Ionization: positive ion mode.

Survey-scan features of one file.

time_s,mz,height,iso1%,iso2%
1061,677.613,4.4e1,-,-
1061,401.909,4.3e1,-,-
1061,1142.633,3.6e1,-,-
1061,547.442,2.8e1,-,-
1061,431.899,2.7e1,-,-
1061,558.458,2.5e1,-,-
1061,861.414,2.1e1,-,-
1061,975.706,2.0e1,-,-
1062,658.562,6.5e1,-,-
1062,704.616,5.7e1,-,-
1062,610.584,5.5e1,-,-
1062,537.868,5.2e1,-,-
1062,641.540,3.8e1,-,-
1062,242.916,2.5e1,-,-
1062,750.676,2.5e1,-,-
1062,605.856,6.1e1,-,-
1062,568.535,6.0e1,-,-
1062,623.567,5.5e1,-,-
1062,870.690,5.5e1,-,-
1062,1013.731,4.4e1,-,-
1062,643.528,4.0e1,-,-
1062,622.386,3.1e1,-,-
1062,227.949,2.7e1,-,-
1062,1518.523,2.0e1,-,-
1063,469.892,7.0e1,-,-
1063,621.554,6.0e1,-,-
1063,574.481,4.6e1,-,-
1063,1246.629,4.5e1,-,-
1063,565.503,4.0e1,-,-
1063,841.722,2.4e1,-,-
1063,902.655,2.3e1,-,-
1063,734.724,7.4e1,-,-
1063,659.549,3.8e1,-,-
1063,1421.636,2.7e1,-,-
1063,823.431,2.6e1,-,-
1063,1382.582,2.3e1,-,-
1063,758.682,2.2e1,-,-
1063,796.699,2.1e1,-,-
1063,1586.519,1.7e1,-,-
1064,604.526,8.2e1,-,-
